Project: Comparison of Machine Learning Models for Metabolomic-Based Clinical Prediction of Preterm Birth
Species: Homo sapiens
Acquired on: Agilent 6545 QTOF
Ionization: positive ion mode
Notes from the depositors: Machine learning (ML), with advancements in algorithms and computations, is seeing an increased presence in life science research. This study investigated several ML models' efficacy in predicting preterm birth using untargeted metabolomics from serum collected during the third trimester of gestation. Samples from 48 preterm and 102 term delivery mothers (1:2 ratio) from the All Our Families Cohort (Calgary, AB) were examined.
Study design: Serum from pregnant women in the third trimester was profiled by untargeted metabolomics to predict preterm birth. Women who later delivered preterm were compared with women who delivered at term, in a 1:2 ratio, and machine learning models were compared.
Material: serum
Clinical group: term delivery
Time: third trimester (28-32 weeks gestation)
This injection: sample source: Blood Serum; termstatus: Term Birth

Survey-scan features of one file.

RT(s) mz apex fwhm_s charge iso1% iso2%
217 263.079 8.4e2 4 - - -
217 168.099 1.3e3 4 - - -
217 345.150 1.2e3 7 - - -
217 259.078 1.1e3 4 - - -
217 194.079 8.2e2 5 - - -
218 316.210 1.0e3 3 - - -
218 189.123 4.6e3 3 1 9 -
218 467.175 1.2e3 4 1 32 -
218 227.125 9.2e2 3 - - -
218 244.153 8.9e2 3 - - -
220 171.099 2.0e3 4 - - -
220 239.070 8.7e2 4 - - -
220 90.976 8.4e2 9 - - -
220 185.105 8.4e2 5 - - -
220 204.061 8.3e2 5 - - -
220 117.549 3.4e3 4 - - -
220 102.091 3.3e3 4 - - -
220 76.523 1.9e3 4 - - -
220 125.535 1.5e3 4 - - -
220 124.006 1.2e3 4 - - -
220 214.015 8.7e2 3 - - -
220 133.065 2.4e3 3 - - -
220 153.578 1.9e3 3 - - -
220 208.133 1.7e3 5 - - -
220 311.126 1.7e3 2 1 19 -
220 122.546 1.1e3 3 - - -
220 106.041 8.1e2 4 - - -
221 96.080 2.1e3 4 - - -
221 97.538 1.2e3 4 - - -
221 234.109 1.5e3 4 - - -
221 232.154 9.4e2 3 - - -
222 255.170 3.4e3 3 1 17 -
222 158.096 1.5e3 6 - - -
222 265.153 1.4e3 3 - - -
222 184.097 1.4e3 3 - - -
222 199.055 1.1e3 3 - - -
222 344.156 1.4e3 3 - - -
223 300.201 1.9e3 3 - - -
223 283.174 1.5e3 3 - - -
223 255.086 9.0e2 8 - - -
223 161.064 1.1e3 3 - - -
223 213.109 5.6e3 5 1 10 -
223 259.114 2.0e3 4 - - -
223 238.104 1.1e3 9 - - -
223 209.135 1.0e3 3 - - -
224 95.085 5.6e3 4 - - -
224 81.017 2.0e3 3 - - -
224 163.072 1.9e3 3 - - -
224 122.046 1.8e3 4 - - -
224 131.049 1.5e3 4 - - -
224 413.214 1.2e3 8 - - -
224 102.032 1.0e3 3 - - -
224 130.029 8.1e2 4 - - -
224 110.536 7.9e2 4 - - -
224 169.086 4.0e3 4 1 12 -
224 225.042 2.8e3 3 - - -
224 187.096 2.2e3 6 - - -
224 515.281 1.5e3 3 1 28 -
225 249.070 3.2e3 6 1 16 -
225 151.075 2.1e3 5 1 12 -
225 243.053 1.5e3 6 - - -
225 207.062 1.3e3 7 - - -
225 335.157 1.1e3 4 - - -
225 273.130 9.8e2 4 - - -
225 284.183 8.1e2 4 - - -
225 653.361 2.7e3 3 1 40 -
225 133.538 2.3e3 6 - - -
225 372.188 1.8e3 10 1 26 -
225 142.544 1.1e3 5 - - -
225 193.093 9.4e2 3 - - -
225 113.025 9.3e2 7 - - -
225 240.120 9.0e2 6 - - -
226 478.250 1.5e3 8 - - -
226 159.112 2.9e3 3 1 13 -
226 330.177 2.4e3 3 - - -
226 252.133 8.9e2 3 - - -
226 300.133 7.9e2 8 - - -
227 319.135 4.9e3 3 1 12 -
227 129.102 9.3e2 3 - - -
227 359.166 8.9e2 4 - - -
227 140.107 7.7e2 3 - - -
227 239.138 1.5e3 4 - - -
227 195.098 3.6e3 8 1 12 -
227 343.031 1.4e3 3 - - -
227 155.106 1.2e3 3 - - -
227 543.277 9.4e2 12 - - -
228 185.078 5.1e3 3 - - -
228 190.083 2.4e3 3 - - -
228 205.106 2.1e3 6 - - -
228 105.070 8.2e2 7 - - -
228 293.098 1.8e3 5 1 18 -
228 448.240 1.7e3 6 1 24 -
228 144.101 4.6e3 4 1 8 -
228 125.107 2.3e3 4 - - -
228 617.314 1.4e3 4 1 30 -
229 483.256 3.1e3 14 1 26 -
229 589.318 2.0e3 19 1 31 -
229 193.084 1.8e3 6 - - -
229 556.308 1.3e3 6 - - -
229 501.266 1.2e3 7 - - -
229 156.102 9.2e2 4 - - -
229 464.234 9.2e2 3 2 48 -
229 205.083 4.3e3 3 1 11 -
229 315.147 1.2e3 3 3 53 -
229 283.114 1.0e3 10 - - -
229 178.083 3.2e3 3 - - -
229 505.300 1.3e3 12 - - -
230 229.104 3.6e3 4 1 11 -
230 271.114 3.3e3 11 - - -
230 295.128 2.3e3 3 1 16 -
230 102.091 2.3e3 4 - - -
230 431.232 1.4e3 12 1 31 -
230 122.054 1.4e3 10 - - -
230 248.128 1.3e3 3 - - -
230 139.075 8.0e2 4 - - -
230 197.078 3.5e3 7 1 12 -
230 290.158 1.0e3 3 - - -
230 291.130 8.0e2 5 - - -
231 243.119 3.2e3 9 - - -
231 245.135 1.7e3 3 - - -
231 118.065 8.2e2 3 - - -
231 225.073 4.4e3 15 1 10 -
232 243.083 1.9e3 6 - - -
232 146.059 1.2e3 4 - - -
232 307.128 5.0e3 7 - - -
232 294.132 1.3e3 5 - - -
232 298.125 7.9e2 3 - - -
232 215.088 3.8e3 3 - - -
232 202.180 2.5e3 3 1 12 -
232 185.115 1.4e3 3 - - -
232 285.129 1.3e3 9 - - -
232 168.018 1.0e3 4 - - -
232 195.062 8.6e2 8 - - -
233 195.099 3.9e3 3 - - -
233 310.126 8.1e2 6 - - -
233 256.024 1.2e3 5 - - -
233 257.135 1.1e3 11 - - -
233 196.095 9.5e2 4 - - -
234 253.154 4.7e3 3 1 13 -
234 193.046 2.6e3 4 1 12 -
234 138.090 1.3e3 3 - - -
234 250.083 1.0e3 5 - - -
234 258.206 1.7e3 3 - - -
234 308.130 9.1e2 8 - - -
234 308.109 1.7e3 3 - - -
235 233.125 4.4e3 4 - - -
235 330.177 2.1e3 3 1 17 -
235 240.158 1.6e3 3 - - -
235 101.950 1.2e3 73 - - -
235 199.155 2.2e3 4 - - -
235 199.057 2.0e3 4 - - -
235 179.127 1.3e3 3 - - -
235 225.159 8.6e2 4 - - -
235 125.107 2.8e3 4 - - -
235 88.039 2.1e3 4 - - -
235 226.179 2.1e3 3 - - -
235 359.166 1.1e3 7 - - -
236 374.203 4.7e3 3 1 17 -
236 208.094 8.7e2 5 - - -
236 125.059 3.6e3 3 - - -
236 404.214 2.5e3 8 - - -
236 190.084 1.7e3 4 - - -
236 191.029 1.7e3 3 - - -
236 194.117 2.2e3 4 1 16 -
236 224.090 1.8e3 2 - - -
236 147.041 1.4e3 3 - - -
237 478.250 1.0e3 7 - - -
237 256.116 1.0e3 5 - - -
237 263.136 9.2e2 5 - - -
237 182.115 6.1e3 3 1 10 -
237 239.125 5.5e3 3 1 10 -
237 344.226 2.4e3 3 - - -
237 101.020 1.8e3 3 - - -
237 105.033 9.6e2 4 - - -
237 327.200 8.7e2 2 - - -
237 303.131 2.5e3 4 1 17 -
237 176.068 2.4e3 3 - - -
237 255.169 1.2e3 4 - - -
237 247.078 1.0e3 3 - - -
237 211.057 9.4e2 5 - - -
238 263.073 2.8e3 4 - - -
238 207.072 1.5e3 3 - - -
238 124.075 9.0e2 4 - - -
238 192.063 3.0e3 3 - - -
238 170.081 1.2e3 3 - - -
238 345.177 9.8e2 4 - - -
238 291.167 5.8e3 3 1 12 -
238 123.091 1.1e3 61 - - -
238 516.285 8.5e2 8 - - -
239 163.038 7.8e2 4 - - -
239 499.251 7.8e2 4 - - -
239 515.282 2.9e3 8 - - -
239 183.062 2.2e3 4 - - -
239 183.101 2.0e3 8 1 15 -
239 388.219 1.7e3 4 1 20 -
239 764.429 1.1e3 6 - - -
239 285.155 1.0e3 4 - - -
240 158.047 9.4e2 3 - - -
240 245.185 3.3e3 3 1 14 -
240 189.013 1.9e3 3 - - -
